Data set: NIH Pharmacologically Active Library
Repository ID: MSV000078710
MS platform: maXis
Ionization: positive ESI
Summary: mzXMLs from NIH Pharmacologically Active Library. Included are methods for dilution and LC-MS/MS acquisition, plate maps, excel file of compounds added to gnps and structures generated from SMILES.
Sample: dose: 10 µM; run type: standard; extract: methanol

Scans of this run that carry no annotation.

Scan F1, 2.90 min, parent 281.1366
strong (>25%) | 93.044, 110.070, 145.048
medium (5-25%) | 108.910, 111.070, 115.053, 122.973, 136.968, 168.092, 169.074, 172.071, 195.021, 262.087, 279.087
weak (<5%) | 236.114

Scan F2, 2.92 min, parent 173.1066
strong (>25%) | 91.053
medium (5-25%) | 92.055, 115.049, 123.057, 147.978, 156.967, 173.105

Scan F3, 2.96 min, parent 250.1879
strong (>25%) | 95.080, 102.090, 116.104, 123.115
medium (5-25%) | 58.975, 78.084, 90.902, 93.091, 115.971, 120.957, 121.102, 122.054, 123.154, 124.114, 128.102, 142.122, 156.140, 156.982, 171.096, 185.175, 198.174, 202.106

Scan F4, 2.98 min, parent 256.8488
strong (>25%) | 102.091, 123.116, 145.051
medium (5-25%) | 53.038, 53.064, 60.919, 99.043, 101.025, 103.095, 115.059, 120.975, 128.107, 139.042, 148.045, 152.968, 165.104, 184.107, 202.104, 203.099, 203.190, 227.165, 228.127

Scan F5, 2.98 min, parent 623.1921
strong (>25%) | 171.993, 173.992, 298.043, 303.121, 343.058, 345.061
medium (5-25%) | 169.981, 171.941, 174.989, 191.003, 192.003, 220.123, 274.890, 280.858, 300.038, 323.227, 327.035, 336.661, 344.060, 345.701, 347.836, 482.845

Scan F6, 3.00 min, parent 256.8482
strong (>25%) | 102.091, 123.117, 145.047
medium (5-25%) | 94.898, 95.086, 98.906, 101.942, 124.118, 128.105, 131.125, 146.049, 162.067, 167.087, 183.910, 184.112, 193.193, 196.952, 198.138, 200.927, 203.114, 216.928, 234.947

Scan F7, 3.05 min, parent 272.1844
strong (>25%) | 81.008, 97.992, 99.047, 102.086, 103.088, 115.037, 123.114, 126.060, 128.097, 140.143, 140.950, 143.099, 145.055, 154.996, 156.977, 185.105, 191.945, 202.099, 270.217

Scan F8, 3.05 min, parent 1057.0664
strong (>25%) | 136.071, 943.987
medium (5-25%) | 291.236, 311.962, 423.848, 506.800, 521.758, 559.817, 688.921, 744.600, 756.887, 766.682, 789.863, 828.639, 845.998, 887.612, 942.668, 943.818, 944.983, 945.040, 945.934, 946.002

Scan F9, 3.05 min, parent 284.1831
strong (>25%) | 123.117, 145.048, 202.107, 228.116
medium (5-25%) | 79.901, 93.043, 96.074, 101.023, 102.093, 110.072, 111.949, 124.123, 126.050, 143.094, 143.962, 159.094, 161.025, 187.937, 193.237, 204.102, 226.093, 228.147

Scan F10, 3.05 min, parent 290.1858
strong (>25%) | 99.042, 101.020, 102.090, 123.116, 145.047, 202.107, 203.111
medium (5-25%) | 95.083, 99.060, 102.020, 116.101, 124.123, 126.049, 143.096, 144.062, 146.049, 152.098, 162.072, 184.165, 217.001, 219.112, 253.164

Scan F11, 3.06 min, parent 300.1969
strong (>25%) | 99.044, 102.089, 123.115, 143.096, 144.074, 145.047, 159.064, 202.107, 216.126, 227.142, 228.120
medium (5-25%) | 50.008, 95.085, 110.094, 115.040, 115.068, 116.106, 120.149, 123.059, 146.114, 203.115, 245.147

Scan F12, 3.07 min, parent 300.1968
strong (>25%) | 99.044, 102.091, 123.116, 143.093, 202.108, 216.118
medium (5-25%) | 49.977, 58.073, 108.091, 115.042, 116.105, 123.077, 126.049, 138.946, 145.049, 159.061, 193.091, 198.185, 245.128, 257.177, 271.124, 272.141

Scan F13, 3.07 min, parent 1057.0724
strong (>25%) | 94.899, 114.103, 136.071, 137.073, 528.051, 554.785, 678.005, 795.338, 853.285, 943.993, 944.221, 945.006, 1054.691
medium (5-25%) | 606.424, 608.391, 645.090, 763.747, 769.920, 824.845, 841.639, 908.200, 922.767

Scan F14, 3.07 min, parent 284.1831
strong (>25%) | 123.116, 145.050, 202.108
medium (5-25%) | 95.083, 95.899, 99.040, 101.024, 102.091, 110.097, 115.067, 126.056, 128.105, 143.091, 144.062, 146.048, 156.107, 183.112, 184.145, 204.110, 214.939, 228.130, 284.182

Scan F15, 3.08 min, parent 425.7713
strong (>25%) | 102.085, 123.114, 145.048, 184.133, 202.107, 285.182
medium (5-25%) | 99.051, 122.147, 145.070, 156.105, 203.115, 228.125, 243.147, 245.140, 254.023, 297.684, 298.196, 327.222, 353.157, 367.269, 375.770, 385.220

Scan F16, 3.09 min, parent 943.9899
strong (>25%) | 102.092, 135.005, 158.971, 209.137, 299.896, 378.414, 442.446, 445.965, 451.492, 484.793, 487.716, 525.899, 526.899, 571.804, 597.016, 610.922, 613.729, 641.203, 678.020, 679.368, 799.773, 943.984

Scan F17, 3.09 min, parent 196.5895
strong (>25%) | 79.067, 93.057, 98.088, 115.055, 138.958, 141.067, 142.072, 156.120, 163.026, 166.061, 167.071, 168.020, 168.076, 175.047, 178.057, 180.077, 181.083, 191.074, 194.085

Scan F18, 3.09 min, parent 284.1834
strong (>25%) | 123.115, 145.049, 202.106
medium (5-25%) | 66.971, 99.047, 101.023, 105.072, 115.064, 124.123, 125.076, 126.055, 131.827, 139.070, 140.145, 142.126, 143.092, 156.101, 198.132, 202.057, 202.144, 227.139, 228.122

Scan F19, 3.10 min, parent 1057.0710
strong (>25%) | 136.072, 400.912, 943.996
medium (5-25%) | 325.119, 329.248, 541.546, 569.698, 603.139, 618.709, 641.229, 660.718, 732.231, 771.042, 779.782, 831.007, 849.034, 862.332, 934.850, 942.888, 948.189, 1024.982, 1053.703

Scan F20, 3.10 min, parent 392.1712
strong (>25%) | 93.057, 120.057, 149.025, 166.072, 271.122, 275.002, 299.117, 300.130, 301.134
medium (5-25%) | 94.066, 102.086, 123.114, 137.071, 148.074, 149.132, 156.088, 180.078, 205.121, 234.200, 260.928, 270.937, 282.111

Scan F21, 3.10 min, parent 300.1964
strong (>25%) | 102.090, 123.115, 127.036, 145.049, 159.063, 162.075, 202.106, 216.122
medium (5-25%) | 65.884, 95.070, 95.087, 99.044, 100.049, 103.092, 108.091, 128.105, 143.091, 160.070, 184.177, 193.132, 203.111, 228.126

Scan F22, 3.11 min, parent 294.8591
strong (>25%) | 99.044, 145.048, 202.107
medium (5-25%) | 95.080, 101.025, 110.865, 116.105, 123.115, 126.055, 140.952, 143.090, 144.060, 146.049, 159.068, 162.079, 165.112, 184.101, 187.111, 216.119, 218.894, 245.151, 286.180

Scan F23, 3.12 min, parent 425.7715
strong (>25%) | 143.095, 145.049, 184.129, 202.107, 285.177, 297.691
medium (5-25%) | 95.132, 123.115, 126.055, 126.089, 140.147, 145.072, 190.113, 203.104, 228.133, 243.995, 245.146, 272.966, 278.990, 310.196, 324.228, 384.747

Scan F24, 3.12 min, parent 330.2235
strong (>25%) | 116.106, 137.068, 151.073, 163.063, 178.086, 328.153
medium (5-25%) | 103.912, 121.095, 123.118, 144.064, 146.064, 160.074, 176.073, 179.089, 193.060, 196.952, 201.116, 246.155, 259.047, 291.172, 309.005, 311.021

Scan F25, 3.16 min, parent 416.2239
strong (>25%) | 106.953, 123.114, 124.120, 202.107, 216.124, 239.755, 416.228
medium (5-25%) | 102.094, 107.952, 128.104, 132.830, 159.065, 162.080, 166.057, 184.983, 195.096, 217.126, 237.087, 242.135, 246.073, 254.042, 284.184

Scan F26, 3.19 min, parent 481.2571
strong (>25%) | 89.038, 147.078, 190.066, 191.969, 228.232, 259.929, 265.150, 286.884, 298.203, 342.839, 359.257, 368.257, 401.323, 432.243, 481.257
medium (5-25%) | 265.069, 341.228
weak (<5%) | 287.194

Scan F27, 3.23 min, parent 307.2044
strong (>25%) | 99.040, 102.094, 116.108, 123.117, 145.051, 159.065, 202.110, 216.120
medium (5-25%) | 66.037, 95.082, 110.065, 124.127, 128.107, 138.131, 143.099, 143.125, 146.059, 151.037, 168.208, 198.194, 203.102, 241.839

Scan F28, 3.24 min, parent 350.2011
strong (>25%) | 64.037, 67.925, 99.049, 102.089, 120.081, 123.115, 124.125, 128.108, 143.091, 145.050, 154.939, 156.100, 159.067, 202.107, 203.116, 216.120, 228.122, 314.865, 348.155
medium (5-25%) | 58.020, 125.103, 227.138

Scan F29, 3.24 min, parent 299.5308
strong (>25%) | 95.083, 99.045, 101.022, 102.092, 116.103, 123.117, 143.091, 145.048, 171.065, 202.104, 228.128, 238.007
medium (5-25%) | 101.952, 105.074, 110.097, 115.041, 117.110, 124.118, 146.119, 159.063, 200.157, 227.132

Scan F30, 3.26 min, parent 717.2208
strong (>25%) | 326.136, 327.143
medium (5-25%) | 92.974, 109.043, 126.020, 184.807, 210.865, 222.926, 243.023, 249.052, 253.823, 271.915, 292.069, 309.107, 324.129, 328.149, 329.154, 391.043, 406.073, 408.057, 714.189, 717.218

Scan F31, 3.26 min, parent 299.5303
strong (>25%) | 101.023, 109.107, 115.043, 116.110, 123.118, 126.051, 145.047, 146.054, 147.054, 159.065, 165.980, 202.110, 203.111, 211.024, 216.126, 227.144, 228.114, 242.133, 286.989
medium (5-25%) | 117.105, 118.109, 184.045

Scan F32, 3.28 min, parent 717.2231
strong (>25%) | 135.005, 164.920, 178.096, 190.028, 301.895, 326.138, 327.145, 358.899, 401.044, 412.832, 412.872, 417.154, 521.140, 533.609, 711.180, 713.179
medium (5-25%) | 311.123, 325.133, 328.145, 387.908, 416.070, 443.954

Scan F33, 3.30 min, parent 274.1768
strong (>25%) | 154.065, 184.107, 185.118, 227.178, 256.167, 274.177
medium (5-25%) | 91.056, 101.095, 131.878, 136.984, 137.066, 142.036, 156.073, 158.966, 168.074, 171.109, 186.124, 195.107, 198.934, 201.079, 213.140, 217.943

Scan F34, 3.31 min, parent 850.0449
strong (>25%) | 808.004, 809.999
medium (5-25%) | 212.919, 239.169, 291.940, 357.942, 363.977, 391.933, 476.881, 522.654, 541.838, 552.022, 612.753, 624.898, 625.784, 631.853, 636.947, 637.364, 653.998, 675.983, 696.055, 775.131

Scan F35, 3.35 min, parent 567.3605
strong (>25%) | 95.082, 99.023, 110.097, 123.116, 145.048, 166.158, 184.091, 202.107, 245.151, 249.904, 253.180, 255.151, 280.862, 284.188, 285.178, 286.177, 314.689, 349.121, 485.281, 486.285, 567.363
medium (5-25%) | 124.829

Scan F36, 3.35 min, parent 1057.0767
strong (>25%) | 136.070, 208.125, 452.889, 548.786, 571.919, 724.159, 749.627, 768.292, 797.523, 815.850, 839.815, 841.875, 853.645, 855.676, 936.866, 943.956, 943.981, 944.003, 944.065, 944.943, 978.657, 980.775

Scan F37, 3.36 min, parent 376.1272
strong (>25%) | 135.076, 163.078, 176.070, 191.092, 211.039, 226.062, 227.063, 228.058, 251.103, 263.112, 311.123, 340.153
medium (5-25%) | 84.865, 86.062, 105.990, 115.057, 137.061, 149.013, 164.072, 294.107, 296.134, 297.145

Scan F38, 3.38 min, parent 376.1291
strong (>25%) | 109.070, 110.986, 145.055, 151.071, 176.069, 191.091, 202.104, 226.058, 249.017, 251.105, 277.086, 312.145
medium (5-25%) | 146.064, 163.071, 222.148, 225.082, 228.102, 245.156, 249.089, 265.080, 309.849, 310.116

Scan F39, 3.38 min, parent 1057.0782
strong (>25%) | 133.991, 136.075, 140.065, 154.075, 628.810, 776.828, 867.571, 942.106, 943.989, 944.989
medium (5-25%) | 315.120, 457.177, 536.979, 597.103, 641.869, 699.667, 739.038, 771.970, 789.958, 843.337, 886.865, 946.008

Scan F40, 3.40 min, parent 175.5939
strong (>25%) | 103.051, 107.069, 120.080, 127.037, 145.027, 148.065, 163.118, 166.044, 172.038
medium (5-25%) | 46.992, 74.948, 91.118, 93.054, 103.072, 104.067, 105.056, 117.056, 119.004, 121.047, 126.022, 173.046, 174.052

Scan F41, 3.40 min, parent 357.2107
strong (>25%) | 102.088, 115.037, 116.041, 123.115, 126.051, 137.164, 143.093, 144.076, 145.050, 156.058, 159.062, 176.089, 183.101, 187.160, 202.106, 216.125, 217.121, 228.109, 228.135, 295.908, 306.063, 337.194

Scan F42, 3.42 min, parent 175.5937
strong (>25%) | 93.058, 103.053, 104.063, 106.064, 106.077, 118.064, 119.070, 120.080, 145.027, 174.052
medium (5-25%) | 93.132, 94.919, 107.073, 111.951, 121.084, 127.034, 128.050, 132.148, 140.029, 148.055, 160.049, 161.050

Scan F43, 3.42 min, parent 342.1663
strong (>25%) | 102.092, 151.075, 163.063, 178.083, 194.096, 194.114, 205.070, 281.085, 342.164
medium (5-25%) | 103.900, 108.880, 165.104, 180.089, 192.105, 193.102, 194.105, 195.098, 226.009, 263.112, 282.104, 308.096, 325.216

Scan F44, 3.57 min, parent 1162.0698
strong (>25%) | 239.083, 241.067, 265.325
medium (5-25%) | 107.969, 133.982, 179.089, 181.043, 242.062, 270.872, 289.032, 383.312, 413.253, 562.009, 581.406, 586.866, 589.685, 621.306, 752.644, 808.345, 888.039, 943.998, 950.028

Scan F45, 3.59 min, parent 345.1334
strong (>25%) | 137.058, 139.031, 170.043, 209.089, 345.131
medium (5-25%) | 77.076, 115.046, 119.069, 120.081, 121.045, 126.982, 132.936, 145.062, 152.071, 156.055, 189.079, 190.086, 210.085, 227.141, 235.121, 266.182, 331.220

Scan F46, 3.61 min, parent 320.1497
strong (>25%) | 95.059, 122.072, 132.052, 149.082
medium (5-25%) | 61.995, 78.982, 86.958, 102.991, 109.058, 110.073, 128.005, 133.078, 145.048, 150.082, 156.008, 159.061, 169.095, 182.047, 189.022, 202.105, 225.112, 253.158

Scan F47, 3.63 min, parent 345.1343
strong (>25%) | 97.933, 137.059, 138.063, 139.031
medium (5-25%) | 139.957, 145.063, 162.017, 172.084, 180.099, 199.145, 202.096, 207.110, 228.052, 241.159, 251.874, 258.900, 280.088, 324.222, 328.263, 329.277, 342.894, 345.139

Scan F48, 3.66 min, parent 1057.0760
strong (>25%) | 136.072, 943.987
medium (5-25%) | 114.105, 409.301, 415.027, 520.781, 543.948, 574.826, 603.579, 615.703, 649.709, 712.285, 729.551, 742.977, 793.094, 806.027, 828.674, 909.856, 922.973, 944.998, 946.011, 988.088

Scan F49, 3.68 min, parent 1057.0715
strong (>25%) | 136.070, 137.850, 195.026, 249.165, 582.775, 730.444, 768.888, 868.838, 943.983, 947.006
medium (5-25%) | 133.035, 259.121, 366.952, 510.841, 629.095, 667.741, 776.911, 780.822, 816.270, 857.412, 944.992, 946.004

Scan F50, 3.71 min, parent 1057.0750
strong (>25%) | 136.071, 796.011, 943.993
medium (5-25%) | 114.103, 119.067, 468.964, 505.797, 606.742, 652.949, 677.248, 683.062, 685.983, 738.216, 750.314, 756.624, 776.595, 783.677, 943.793, 944.093, 944.988, 945.084, 949.918

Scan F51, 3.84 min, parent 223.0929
strong (>25%) | 118.026, 202.076, 208.035, 221.039
medium (5-25%) | 45.004, 101.105, 101.950, 112.100, 121.099, 122.968, 138.958, 147.078, 174.986, 176.062, 176.112, 178.075, 184.028, 191.000, 209.028, 209.111, 210.048, 211.064

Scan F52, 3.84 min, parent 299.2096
strong (>25%) | 136.077, 145.051, 149.882, 182.099, 183.100, 184.114, 185.118, 198.125, 212.103, 212.140, 299.208
medium (5-25%) | 115.943, 171.099, 172.121, 176.906, 196.117, 200.140, 213.169, 228.114, 233.993, 241.094, 241.143

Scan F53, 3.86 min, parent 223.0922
strong (>25%) | 210.039, 221.040
medium (5-25%) | 70.078, 98.975, 101.948, 104.957, 114.111, 121.099, 136.082, 142.081, 146.013, 176.049, 177.020, 184.969, 185.064, 186.913, 195.229, 197.040, 201.039, 208.033, 213.035, 221.190

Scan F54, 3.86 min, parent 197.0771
strong (>25%) | 48.068, 91.057, 102.062, 108.062, 116.054, 117.071, 120.041, 120.952, 123.094, 132.040, 134.058, 134.095, 138.950, 148.074, 150.084, 151.078, 155.057, 156.959, 160.082, 174.987, 177.097, 191.110

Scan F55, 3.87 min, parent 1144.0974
strong (>25%) | 223.094, 224.095
medium (5-25%) | 120.986, 148.979, 221.143, 224.909, 225.109, 259.054, 294.134, 355.074, 502.445, 532.023, 560.783, 575.752, 593.354, 648.689, 771.323, 840.732, 845.720, 862.969, 944.003, 945.077

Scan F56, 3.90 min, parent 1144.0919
strong (>25%) | 223.092
medium (5-25%) | 187.002, 201.887, 221.114, 223.175, 224.089, 227.099, 241.103, 309.111, 392.161, 429.121, 444.164, 522.950, 531.037, 721.718, 825.863, 880.693, 922.006, 940.561, 944.012, 944.956, 945.004

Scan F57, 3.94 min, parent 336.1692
strong (>25%) | 95.060, 102.975, 110.071, 111.078, 120.079, 126.006, 151.005, 153.023, 155.017, 156.083, 164.117, 169.091, 170.050, 198.128, 200.081, 202.110, 223.086, 257.075
medium (5-25%) | 102.101, 108.068, 154.028, 204.116

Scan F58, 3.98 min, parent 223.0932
strong (>25%) | 127.027, 165.070, 210.042, 221.039
medium (5-25%) | 69.965, 106.894, 109.128, 122.015, 127.124, 137.967, 138.969, 139.051, 142.074, 166.070, 168.138, 176.062, 179.075, 183.017, 184.104, 190.082, 208.041, 209.039

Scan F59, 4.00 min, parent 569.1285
strong (>25%) | 201.171, 204.059, 206.051, 229.048, 231.047, 246.075, 247.077, 248.069, 263.101
medium (5-25%) | 103.034, 184.153, 187.932, 189.025, 228.945, 251.195, 255.940, 256.032, 271.077, 332.220, 418.116, 440.956, 498.998

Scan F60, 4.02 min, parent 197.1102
strong (>25%) | 56.979, 63.030, 93.985, 102.992, 103.068, 108.041, 112.001, 115.051, 117.071, 120.044, 120.948, 127.054, 128.061, 132.074, 133.048, 134.940, 140.055, 145.064, 155.062, 156.968, 174.967, 190.104

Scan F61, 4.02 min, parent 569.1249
strong (>25%) | 137.925, 148.977, 167.126, 204.052, 209.148, 229.052, 230.057, 230.061, 231.046, 246.074, 248.074, 265.100, 335.081, 398.094, 402.085
medium (5-25%) | 111.896, 160.013, 188.027, 189.021, 263.101, 338.161, 395.887

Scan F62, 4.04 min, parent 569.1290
strong (>25%) | 148.012, 229.049, 231.051, 232.041, 246.076, 248.075, 346.390, 398.093, 516.100
medium (5-25%) | 155.884, 162.022, 169.131, 196.896, 223.079, 226.917, 263.108, 265.095, 271.078, 331.050, 358.067, 400.494, 402.073

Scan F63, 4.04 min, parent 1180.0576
strong (>25%) | 259.056, 260.060
medium (5-25%) | 107.967, 162.022, 205.087, 217.782, 256.749, 259.124, 262.138, 347.962, 740.674, 765.657, 767.569, 825.732, 843.245, 863.806, 928.714, 943.992, 944.971, 945.996, 946.045, 1020.457
